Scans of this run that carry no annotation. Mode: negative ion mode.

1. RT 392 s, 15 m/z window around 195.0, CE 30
  195.1386 / 168
  191.9174 / 64
  191.1074 / 135
  186.9719 / 114
  182.9779 / 264
  177.9021 / 205
  169.9616 / 120
  168.9619 / 1000
  164.8346 / 74
  162.8384 / 106
  160.8410 / 125
  155.9457 / 59
  155.1071 / 317
  154.9465 / 286
  148.0351 / 63
  143.0342 / 68
  139.1115 / 130
  138.9497 / 63
  137.0960 / 63
  137.0604 / 73
  135.0440 / 145
  129.0542 / 177
  127.0738 / 66
  125.0962 / 119
  115.9194 / 413
  99.9244 / 211
  99.0438 / 68
  97.0645 / 63
  90.5765 / 68
  87.0072 / 263
  83.0485 / 79
  73.0280 / 67
  61.9869 / 193
  59.0123 / 123
  58.9929 / 68
  57.0331 / 213

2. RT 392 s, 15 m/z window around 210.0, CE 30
  208.9206 / 99
  207.1379 / 258
  207.0114 / 434
  204.0292 / 279
  198.9940 / 67
  197.9908 / 803
  183.9770 / 100
  182.9776 / 603
  182.9628 / 95
  180.9644 / 463
  179.9095 / 75
  178.9099 / 527
  177.9021 / 118
  172.0028 / 100
  171.1014 / 170
  171.0184 / 178
  168.9617 / 247
  153.0897 / 75
  152.9700 / 133
  151.0018 / 99
  144.0078 / 1000
  143.0701 / 71
  143.0493 / 90
  142.9235 / 153
  137.0957 / 75
  134.9596 / 66
  125.0958 / 125
  116.9268 / 144
  115.9194 / 87
  109.0643 / 136
  97.0640 / 138
  93.0331 / 117
  87.0073 / 138
  73.0278 / 170
  59.0122 / 213
  57.0330 / 260

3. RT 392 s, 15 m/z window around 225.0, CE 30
  223.0285 / 120
  211.1333 / 320
  196.9935 / 1000
  194.9808 / 531
  191.9178 / 221
  180.9649 / 396
  177.9014 / 467
  167.1429 / 330
  166.9837 / 412
  164.9271 / 110
  158.9771 / 297
  152.9684 / 163
  146.9602 / 113
  137.0957 / 188
  136.9301 / 150
  132.9798 / 370
  130.9822 / 489
  118.9642 / 116
  113.0514 / 93
  109.0272 / 105
  99.9241 / 147
  99.0435 / 189
  97.0643 / 343
  94.9235 / 163
  92.9264 / 231
  87.0071 / 297
  85.0280 / 116
  83.0484 / 292
  75.7675 / 91
  74.1540 / 95
  73.1893 / 89
  73.0279 / 113
  59.0809 / 93
  59.0124 / 270
  57.0330 / 446
  52.2402 / 96

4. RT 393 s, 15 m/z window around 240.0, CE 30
  239.0927 / 85
  239.0674 / 131
  236.9901 / 80
  233.1539 / 192
  225.1491 / 149
  223.0287 / 148
  198.1132 / 75
  197.1531 / 115
  195.1378 / 85
  181.1582 / 111
  174.9550 / 762
  169.5553 / 74
  154.9459 / 96
  153.0905 / 94
  150.9139 / 123
  146.9601 / 1000
  142.9239 / 78
  139.0762 / 90
  135.0800 / 122
  134.0956 / 84
  129.0540 / 73
  125.0947 / 76
  118.9645 / 263
  112.9842 / 93
  111.0437 / 99
  102.9553 / 208
  99.9245 / 73
  99.0433 / 123
  97.0641 / 191
  87.0074 / 893
  83.0486 / 108
  79.9558 / 172
  73.0280 / 76
  68.9942 / 90
  59.0124 / 324
  57.0330 / 294

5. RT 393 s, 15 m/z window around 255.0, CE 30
  255.2325 / 1000

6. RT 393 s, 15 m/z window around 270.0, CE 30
  270.2528 / 63
  270.2163 / 34
  269.2491 / 382
  269.2130 / 135
  267.2333 / 217
  265.1476 / 295
  233.1548 / 115
  204.5787 / 33
  180.9657 / 85
  164.7908 / 32
  147.0075 / 108
  134.0360 / 1000
  130.9815 / 39
  129.1276 / 35
  127.1115 / 567
  121.0282 / 433
  115.9190 / 38
  113.0594 / 32
  107.0492 / 53
  97.0648 / 52
  96.9587 / 617
  92.9265 / 39
  87.0074 / 149
  81.1311 / 31
  73.0280 / 78
  71.0124 / 40
  61.9869 / 66
  59.0125 / 153
  57.0333 / 160

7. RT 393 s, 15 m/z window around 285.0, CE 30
  284.2673 / 220
  283.2639 / 1000
  281.2490 / 112
  279.2325 / 44
  194.9804 / 34
  146.9599 / 33
  96.9585 / 50
  59.0123 / 47

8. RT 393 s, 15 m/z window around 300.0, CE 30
  300.2624 / 70
  299.2579 / 285
  299.1517 / 147
  298.2831 / 265
  298.2493 / 80
  298.1547 / 235
  297.2800 / 1000
  297.2437 / 541
  297.1526 / 979
  293.1789 / 140
  277.0865 / 80
  255.2325 / 54
  253.2531 / 70
  221.1557 / 69
  184.0169 / 87
  183.0110 / 662
  174.9554 / 80
  164.9252 / 84
  146.9601 / 203
  146.0217 / 48
  136.9317 / 67
  112.9843 / 56
  108.0202 / 129
  102.9554 / 123
  99.0439 / 71
  97.0643 / 91
  96.9587 / 231
  92.9266 / 58
  91.7612 / 83
  87.0073 / 154
  83.0489 / 50
  79.9559 / 108
  73.0280 / 94
  69.0330 / 47
  59.0124 / 184
  57.0331 / 127

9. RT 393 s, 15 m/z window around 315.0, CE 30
  315.1865 / 90
  313.1931 / 252
  312.1718 / 194
  311.1683 / 1000
  256.2348 / 51
  255.2324 / 481
  184.0163 / 38
  183.0112 / 563
  174.9541 / 34
  146.9602 / 56
  113.0596 / 45
  112.9840 / 74
  99.0436 / 57
  96.9590 / 39
  87.0071 / 60
  59.0124 / 32
  57.0330 / 66
  56.4332 / 31

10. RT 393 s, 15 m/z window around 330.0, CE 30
  329.2878 / 59
  327.3080 / 65
  326.1882 / 115
  325.1838 / 487
  324.2211 / 64
  323.2211 / 213
  256.2356 / 209
  255.2581 / 49
  255.2325 / 1000
  224.8284 / 30
  213.9099 / 37
  184.0180 / 37
  183.0111 / 292
  85.2233 / 31
  68.9942 / 40
  61.9871 / 36

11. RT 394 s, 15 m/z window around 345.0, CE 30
  341.2720 / 52
  340.2039 / 275
  339.2908 / 166
  339.1994 / 1000
  283.2653 / 101
  277.1431 / 59
  255.2330 / 167
  197.0271 / 78
  187.6052 / 41
  184.0167 / 130
  183.0110 / 809
  180.9650 / 60
  175.4935 / 42
  151.3250 / 47
  146.9590 / 64
  134.0359 / 71
  108.1153 / 42
  97.0644 / 85
  95.0487 / 40
  91.7623 / 60
  87.0074 / 154
  83.1125 / 40
  83.0487 / 304
  81.0332 / 130
  73.0280 / 54
  61.9869 / 656
  59.8093 / 35
  59.0125 / 100
  57.9350 / 40
  57.0332 / 147
  55.5873 / 36

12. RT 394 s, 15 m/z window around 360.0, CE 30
  355.3216 / 286
  353.3071 / 309
  331.1900 / 260
  297.1528 / 458
  255.2319 / 1000
  222.9751 / 405
  221.0070 / 249
  196.9430 / 327
  194.9805 / 338
  179.9872 / 234
  178.8481 / 212
  146.9601 / 208
  116.9272 / 570
  115.9197 / 307
  113.0727 / 221
  112.9844 / 243
  104.6311 / 205
  100.6048 / 236
  99.9244 / 825
  97.0646 / 364
  96.9589 / 278
  95.0486 / 223
  92.9265 / 204
  87.0074 / 694
  85.0278 / 209
  78.9084 / 192
  64.5293 / 215
  62.6870 / 237
  61.9870 / 318
  61.4940 / 178
  59.0124 / 877
  58.3157 / 166
  57.8953 / 185
  57.0331 / 665
  55.5789 / 161
  52.3562 / 173

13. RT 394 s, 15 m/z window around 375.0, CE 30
  375.1670 / 266
  374.1331 / 151
  373.1866 / 196
  369.2123 / 295
  343.3311 / 116
  341.2171 / 428
  313.2244 / 367
  313.1897 / 327
  312.1723 / 198
  311.2034 / 167
  311.1691 / 677
  256.2361 / 183
  255.2327 / 1000
  210.0710 / 369
  183.0120 / 138
  174.9548 / 600
  171.2422 / 120
  146.9601 / 467
  140.6729 / 115
  138.9279 / 119
  136.9312 / 152
  118.8984 / 163
  116.9275 / 132
  115.9194 / 307
  108.9359 / 145
  102.9555 / 787
  99.9244 / 360
  97.0649 / 237
  95.0486 / 132
  94.9792 / 121
  94.9235 / 227
  92.9267 / 357
  87.0073 / 358
  73.0281 / 191
  59.0123 / 212
  57.0331 / 404

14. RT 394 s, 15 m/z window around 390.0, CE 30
  386.1920 / 48
  385.3061 / 48
  385.1886 / 234
  355.1800 / 102
  353.1655 / 55
  331.9754 / 35
  325.1843 / 122
  324.2231 / 51
  323.2208 / 314
  256.2363 / 138
  255.2326 / 1000
  183.0125 / 47
  160.9755 / 114
  146.9604 / 91
  137.0009 / 36
  118.9647 / 135
  116.9271 / 45
  115.9192 / 32
  112.9842 / 289
  108.9951 / 51
  99.9245 / 85
  99.0438 / 51
  97.0646 / 58
  95.0485 / 40
  91.7555 / 55
  87.0073 / 146
  83.0487 / 39
  80.0489 / 35
  73.0278 / 33
  61.9868 / 41
  59.0125 / 53
  57.0331 / 124

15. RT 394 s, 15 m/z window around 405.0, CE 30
  390.2571 / 336
  389.2532 / 991
  385.2945 / 298
  385.2433 / 238
  378.8133 / 226
  371.2466 / 288
  339.1998 / 745
  337.6227 / 230
  311.2986 / 215
  255.2327 / 725
  147.0789 / 242
  130.9428 / 375
  121.9739 / 241
  115.9195 / 1000
  115.3632 / 224
  113.0593 / 194
  111.0435 / 208
  97.0644 / 531
  91.7552 / 403
  87.0070 / 523
  83.0487 / 434
  73.0282 / 309
  71.0126 / 228
  66.7218 / 266
  61.9868 / 949
  61.4301 / 179
  59.0124 / 460
  57.0331 / 940
  56.1983 / 181
  53.6050 / 177
  52.8938 / 219

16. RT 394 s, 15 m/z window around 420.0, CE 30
  419.3014 / 158
  390.2554 / 406
  389.2547 / 1000
  387.2737 / 340
  359.1834 / 202
  300.5866 / 157
  255.2333 / 609
  219.9588 / 124
  194.9807 / 133
  194.9040 / 195
  177.9380 / 166
  177.9025 / 383
  176.8947 / 198
  146.9612 / 241
  137.0216 / 122
  115.9193 / 369
  113.0596 / 176
  112.9840 / 163
  100.9239 / 135
  99.9243 / 648
  99.0435 / 143
  92.9265 / 196
  92.3448 / 140
  87.0072 / 437
  83.0486 / 270
  80.9633 / 128
  75.4472 / 120
  73.0281 / 123
  72.6263 / 126
  62.6817 / 137
  61.9866 / 208
  60.0121 / 129
  59.0123 / 156
  58.8750 / 113
  57.0331 / 448
  54.3225 / 122

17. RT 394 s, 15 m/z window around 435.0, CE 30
  425.4770 / 250
  372.2566 / 249
  369.2136 / 487
  344.7017 / 234
  341.2170 / 325
  314.2306 / 267
  313.2228 / 498
  255.2325 / 703
  240.5508 / 230
  236.2624 / 245
  180.9647 / 270
  177.9024 / 255
  174.9553 / 402
  146.9600 / 598
  137.5225 / 224
  132.9793 / 245
  130.9821 / 508
  126.9022 / 216
  115.9191 / 237
  113.0596 / 231
  112.9844 / 297
  102.9550 / 482
  99.9250 / 248
  99.0436 / 429
  97.0643 / 500
  96.7123 / 218
  94.9791 / 482
  94.9238 / 506
  92.9266 / 1000
  87.0072 / 786
  83.0486 / 520
  71.0123 / 183
  67.1431 / 259
  61.9869 / 278
  59.0123 / 525
  57.0332 / 749

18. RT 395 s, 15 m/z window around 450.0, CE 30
  407.2675 / 248
  390.2561 / 261
  389.2550 / 492
  385.1906 / 1000
  375.1595 / 197
  355.1823 / 180
  353.1652 / 128
  313.1915 / 267
  299.7249 / 144
  255.2334 / 813
  199.0972 / 133
  187.0965 / 121
  177.9028 / 242
  174.9554 / 635
  146.9598 / 902
  118.9651 / 342
  115.9197 / 148
  113.0596 / 129
  112.9842 / 253
  108.9943 / 153
  104.9526 / 228
  102.9554 / 510
  99.9239 / 566
  99.0436 / 155
  97.0644 / 303
  90.3918 / 126
  87.0074 / 340
  83.0488 / 290
  77.1974 / 108
  73.0280 / 123
  71.0124 / 156
  61.9869 / 228
  59.0124 / 176
  57.0331 / 288
  55.0176 / 108
  51.1951 / 102

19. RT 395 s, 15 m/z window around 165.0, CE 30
  130.9823 / 36
  116.9272 / 64
  102.9873 / 33
  68.9943 / 1000

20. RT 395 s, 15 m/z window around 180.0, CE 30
  177.0186 / 59
  174.9549 / 72
  168.9619 / 133
  154.9461 / 176
  153.0185 / 38
  150.9531 / 34
  146.9600 / 1000
  125.0956 / 40
  118.9649 / 542
  116.9271 / 109
  112.9843 / 90
  111.0801 / 37
  108.9948 / 106
  97.0645 / 51
  94.9791 / 46
  87.0075 / 60
  83.0485 / 31
  59.0125 / 32
  57.0330 / 52

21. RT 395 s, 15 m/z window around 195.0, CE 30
  195.1382 / 134
  193.0842 / 81
  191.9180 / 69
  191.1068 / 141
  186.9721 / 137
  182.9777 / 257
  177.9023 / 156
  170.9584 / 111
  169.9619 / 122
  168.9617 / 1000
  162.8376 / 106
  160.8413 / 157
  159.5281 / 62
  156.9430 / 97
  155.1070 / 241
  154.9456 / 297
  153.0910 / 147
  139.1112 / 88
  135.0445 / 85
  129.0544 / 189
  127.0387 / 65
  125.0956 / 131
  121.0282 / 86
  115.9193 / 370
  113.0594 / 74
  111.0801 / 87
  109.0646 / 85
  102.9475 / 65
  99.9241 / 128
  97.0646 / 116
  87.0072 / 140
  79.9560 / 77
  73.0280 / 116
  61.9869 / 172
  59.0123 / 149
  57.0331 / 197

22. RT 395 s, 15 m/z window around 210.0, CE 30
  207.1383 / 181
  207.0114 / 386
  204.0295 / 261
  197.9909 / 668
  182.9778 / 330
  182.9628 / 100
  181.9645 / 64
  180.9651 / 332
  179.9093 / 63
  178.9100 / 371
  177.9023 / 83
  172.0027 / 102
  171.1016 / 85
  171.0190 / 142
  170.9581 / 84
  168.9619 / 300
  160.9343 / 63
  145.0116 / 94
  144.0078 / 1000
  143.0699 / 88
  143.0489 / 91
  142.9232 / 82
  139.1111 / 82
  125.0955 / 87
  121.0642 / 61
  116.9268 / 82
  115.9190 / 136
  111.0440 / 111
  109.0646 / 95
  97.0644 / 138
  87.0072 / 93
  83.0483 / 61
  79.9557 / 100
  73.0280 / 75
  59.0123 / 187
  57.0331 / 237

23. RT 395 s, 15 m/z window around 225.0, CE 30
  225.1133 / 201
  223.0280 / 166
  219.1388 / 138
  211.1334 / 395
  196.9934 / 1000
  196.9778 / 133
  195.9818 / 159
  194.9811 / 525
  191.9174 / 271
  180.9646 / 385
  177.9017 / 378
  167.1434 / 240
  166.9851 / 298
  158.9775 / 352
  158.7962 / 116
  157.1219 / 192
  157.0867 / 120
  152.9671 / 213
  148.9738 / 125
  147.9968 / 128
  141.3336 / 131
  136.9305 / 194
  132.9799 / 169
  130.9824 / 560
  102.9549 / 243
  99.9242 / 122
  99.0438 / 110
  97.0642 / 284
  94.9238 / 142
  92.9998 / 114
  92.9262 / 462
  87.0073 / 593
  83.0484 / 243
  73.0278 / 281
  59.0123 / 381
  57.0330 / 456

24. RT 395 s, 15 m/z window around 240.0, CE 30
  239.1992 / 65
  239.1287 / 68
  239.0673 / 104
  233.1546 / 156
  225.1491 / 106
  197.1922 / 56
  197.1526 / 98
  196.9429 / 74
  181.1587 / 139
  174.9550 / 541
  172.9578 / 62
  171.1019 / 73
  154.9464 / 106
  153.0919 / 78
  146.9600 / 1000
  139.0753 / 80
  135.0796 / 112
  118.9645 / 83
  116.4810 / 58
  112.9839 / 91
  111.0802 / 64
  109.0643 / 60
  108.0201 / 58
  104.9523 / 83
  102.9553 / 198
  99.0433 / 88
  97.0644 / 201
  96.9581 / 66
  89.1252 / 58
  87.0074 / 649
  85.0280 / 96
  83.0484 / 111
  79.9557 / 142
  68.9941 / 95
  59.0123 / 156
  57.0332 / 248

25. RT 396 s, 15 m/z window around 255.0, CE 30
  255.2325 / 1000

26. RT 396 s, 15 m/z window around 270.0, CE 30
  270.2518 / 79
  269.2488 / 404
  269.2132 / 120
  269.1773 / 52
  267.2336 / 136
  266.1513 / 32
  265.1469 / 336
  233.1543 / 89
  199.1691 / 36
  184.9470 / 32
  180.9655 / 59
  147.0077 / 84
  146.9604 / 32
  135.0069 / 30
  134.0360 / 1000
  127.1115 / 540
  121.0281 / 397
  107.0490 / 55
  99.0435 / 38
  97.0646 / 71
  96.9587 / 566
  93.0330 / 45
  92.9265 / 77
  87.0074 / 151
  83.0487 / 34
  73.0280 / 48
  61.9870 / 31
  59.0125 / 142
  57.0331 / 132

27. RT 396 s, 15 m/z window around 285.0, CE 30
  284.2677 / 139
  283.2638 / 633
  282.2514 / 213
  281.2482 / 1000

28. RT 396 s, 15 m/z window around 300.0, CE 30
  299.2596 / 166
  299.1856 / 59
  299.1549 / 93
  298.9421 / 55
  298.2834 / 169
  298.2495 / 74
  298.1564 / 170
  297.2801 / 1000
  297.2438 / 419
  297.2089 / 66
  297.1527 / 884
  293.1794 / 73
  279.0822 / 60
  277.0872 / 77
  253.2530 / 69
  227.2004 / 52
  185.0075 / 48
  184.0165 / 118
  183.0110 / 523
  174.9555 / 97
  146.9601 / 156
  132.9807 / 65
  130.9825 / 44
  112.9844 / 92
  108.0204 / 126
  102.9552 / 210
  99.0439 / 47
  97.0647 / 49
  96.9586 / 146
  92.9264 / 84
  91.7550 / 58
  87.0073 / 189
  83.0487 / 82
  71.0121 / 59
  59.0125 / 172
  57.0332 / 139

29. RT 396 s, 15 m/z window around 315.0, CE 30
  315.1867 / 94
  314.1945 / 48
  313.1946 / 201
  313.1590 / 35
  312.1720 / 211
  311.1683 / 1000
  256.2362 / 63
  255.2328 / 304
  197.0270 / 40
  185.0069 / 34
  184.0159 / 83
  183.0110 / 637
  174.9550 / 42
  146.9597 / 64
  112.9842 / 92
  99.0435 / 73
  96.9586 / 56
  87.0071 / 63
  75.0072 / 35
  73.0281 / 42
  59.0123 / 37
  57.0330 / 88

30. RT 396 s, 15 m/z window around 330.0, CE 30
  329.2877 / 61
  329.1595 / 55
  327.3095 / 100
  327.2537 / 50
  327.1809 / 44
  326.1850 / 169
  325.1836 / 861
  324.2247 / 73
  323.2193 / 324
  256.2357 / 214
  255.2326 / 1000
  251.2374 / 38
  184.0163 / 53
  183.0112 / 446
  145.9366 / 34
  133.7630 / 42
  113.0594 / 36
  97.0643 / 57
  94.2513 / 32
  88.8128 / 35
  87.0074 / 89
  86.0957 / 37
  83.3855 / 33
  69.0331 / 31
  59.0124 / 37
  57.0331 / 79
  56.8221 / 37

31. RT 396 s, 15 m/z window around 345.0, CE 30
  343.3058 / 58
  341.1974 / 120
  340.2936 / 60
  340.2034 / 312
  339.2885 / 213
  339.1998 / 1000
  283.2632 / 122
  282.2537 / 93
  281.2483 / 445
  277.1451 / 84
  255.2336 / 72
  235.7352 / 45
  221.3361 / 44
  208.9593 / 55
  197.0273 / 52
  184.0155 / 92
  183.0108 / 945
  180.9656 / 96
  170.0027 / 62
  143.0697 / 48
  134.0359 / 145
  113.0596 / 98
  99.0435 / 67
  97.0647 / 55
  96.9586 / 67
  95.0486 / 70
  91.6937 / 45
  87.0073 / 183
  83.0487 / 257
  82.4906 / 41
  81.0329 / 70
  79.9558 / 48
  61.9870 / 467
  61.9224 / 41
  59.0123 / 86
  57.0331 / 123

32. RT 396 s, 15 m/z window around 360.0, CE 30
  357.2983 / 320
  353.3029 / 377
  297.2789 / 494
  297.2477 / 313
  297.1525 / 487
  273.0693 / 250
  255.2333 / 794
  213.4854 / 268
  197.7103 / 247
  196.9430 / 422
  194.9815 / 683
  164.3320 / 240
  146.9602 / 240
  130.9829 / 330
  116.9274 / 708
  99.9244 / 603
  99.0439 / 408
  97.0645 / 326
  91.7554 / 372
  87.0433 / 320
  87.0073 / 1000
  85.1931 / 213
  83.0489 / 406
  73.4641 / 210
  73.0279 / 440
  61.9872 / 336
  59.0123 / 756
  57.0332 / 844
  56.2113 / 200
  53.9106 / 228

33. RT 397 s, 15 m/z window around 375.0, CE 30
  375.1613 / 220
  373.1842 / 286
  369.2137 / 272
  341.2179 / 333
  323.2162 / 170
  313.2252 / 261
  313.1926 / 317
  311.2028 / 191
  311.1702 / 775
  256.2356 / 165
  255.2326 / 915
  210.0714 / 277
  183.0114 / 262
  178.4700 / 151
  174.9549 / 667
  164.9267 / 156
  157.2752 / 122
  146.9599 / 598
  136.9309 / 245
  128.4606 / 123
  115.9193 / 203
  102.9553 / 1000
  99.9244 / 390
  97.0642 / 290
  96.9589 / 154
  92.9266 / 477
  91.7555 / 299
  87.0073 / 501
  76.7843 / 118
  73.0281 / 280
  71.0125 / 159
  61.9869 / 133
  59.0124 / 209
  57.0331 / 461
  51.2580 / 113

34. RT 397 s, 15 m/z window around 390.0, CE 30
  386.1947 / 67
  385.3055 / 88
  385.1909 / 305
  355.1778 / 81
  353.1610 / 46
  339.1991 / 62
  325.1836 / 237
  324.2234 / 71
  323.2201 / 393
  290.1126 / 38
  256.2364 / 149
  255.2583 / 69
  255.2326 / 1000
  213.0084 / 39
  183.0114 / 67
  160.9759 / 117
  146.9604 / 82
  120.2740 / 35
  118.9650 / 80
  112.9842 / 373
  108.9947 / 72
  104.9525 / 45
  99.9244 / 76
  97.0642 / 58
  95.0489 / 39
  94.9788 / 40
  93.0000 / 45
  87.0074 / 161
  83.0486 / 50
  81.8386 / 37
  73.0279 / 81
  71.6819 / 34
  61.9867 / 82
  59.0124 / 79
  57.0331 / 122
  56.1447 / 33

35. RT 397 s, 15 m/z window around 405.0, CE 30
  399.3278 / 668
  390.2637 / 487
  389.2542 / 948
  387.2740 / 272
  340.2023 / 367
  339.1997 / 723
  281.2480 / 245
  255.2333 / 494
  152.9658 / 232
  140.1329 / 215
  115.9194 / 794
  113.4528 / 236
  111.0803 / 304
  102.9555 / 231
  102.6489 / 228
  101.5588 / 219
  99.0437 / 429
  97.0645 / 365
  96.1702 / 235
  95.0487 / 277
  87.0073 / 650
  73.0279 / 211
  61.9869 / 768
  59.0123 / 266
  58.1412 / 227
  57.0331 / 1000
  55.8132 / 195
  55.1382 / 209
  53.0578 / 180

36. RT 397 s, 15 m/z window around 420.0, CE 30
  419.3024 / 490
  390.2570 / 586
  389.2529 / 1000
  387.2780 / 322
  372.2421 / 204
  371.2407 / 269
  281.2484 / 525
  255.2326 / 346
  227.5457 / 196
  197.7868 / 160
  194.9803 / 179
  180.9642 / 219
  177.9026 / 373
  175.9222 / 188
  125.2829 / 161
  121.0543 / 174
  119.0716 / 174
  118.9648 / 168
  116.3455 / 162
  115.9192 / 371
  113.9249 / 177
  113.0593 / 340
  113.0228 / 168
  112.9843 / 286
  108.9947 / 338
  99.9243 / 326
  99.0442 / 204
  97.7342 / 183
  97.0644 / 340
  92.9267 / 365
  87.0072 / 697
  76.9687 / 196
  71.0490 / 170
  59.0124 / 382
  57.0330 / 722
  54.8284 / 164

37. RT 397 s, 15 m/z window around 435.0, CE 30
  435.2982 / 270
  369.2125 / 749
  367.1336 / 281
  313.2233 / 289
  255.2321 / 539
  199.6949 / 240
  174.9554 / 596
  150.0719 / 241
  146.9605 / 368
  145.2151 / 268
  132.9801 / 257
  130.9827 / 401
  127.3455 / 253
  120.3692 / 234
  115.9193 / 406
  106.9152 / 276
  102.9555 / 362
  99.9245 / 550
  97.0644 / 375
  94.9232 / 284
  92.9266 / 1000
  91.7557 / 480
  90.0211 / 222
  87.3736 / 229
  87.0074 / 391
  77.7263 / 289
  73.0279 / 396
  65.0797 / 233
  63.0805 / 201
  61.9867 / 253
  59.0125 / 311
  57.0332 / 798
  50.9603 / 183
  50.9362 / 188

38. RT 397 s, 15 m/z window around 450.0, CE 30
  407.2649 / 205
  390.2560 / 176
  389.2549 / 538
  385.1912 / 1000
  368.7223 / 163
  355.1831 / 157
  349.8647 / 155
  342.8836 / 158
  332.7326 / 155
  325.1816 / 178
  311.1689 / 269
  275.8260 / 185
  255.2316 / 776
  196.9426 / 191
  177.9019 / 241
  174.9552 / 499
  146.9599 / 868
  127.0394 / 204
  118.9650 / 275
  116.9265 / 218
  115.9192 / 253
  113.0596 / 211
  112.9843 / 520
  102.9557 / 550
  100.9240 / 170
  99.9241 / 882
  99.0442 / 167
  97.0644 / 302
  94.9793 / 228
  87.0074 / 354
  83.0488 / 342
  73.0282 / 181
  71.0117 / 158
  61.9869 / 229
  59.0125 / 293
  57.0331 / 526

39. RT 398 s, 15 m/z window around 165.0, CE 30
  136.9310 / 30
  130.9824 / 38
  116.9271 / 60
  102.9873 / 35
  68.9943 / 1000

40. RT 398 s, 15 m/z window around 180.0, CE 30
  177.0189 / 49
  174.9556 / 75
  172.9574 / 34
  168.9619 / 127
  154.9463 / 212
  150.9527 / 40
  146.9600 / 1000
  125.0959 / 38
  118.9650 / 620
  116.9270 / 145
  115.9194 / 39
  112.9843 / 119
  111.0803 / 45
  108.9948 / 90
  97.0643 / 64
  94.9791 / 40
  87.0074 / 66
  76.9686 / 50
  61.9870 / 42
  57.0332 / 48

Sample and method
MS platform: Thermo Q Exactive Orbitrap
Sample: method: negative ion mode, C18 reversed phase; run type: standard; material: small molecule standard mixes; pulldowngroup: standards; chromatography: Reversed phase; Thermo Hypersil GOLD aQ C18 (100 x 2.1mm,1.9um); sample source: standards (STD)
Title: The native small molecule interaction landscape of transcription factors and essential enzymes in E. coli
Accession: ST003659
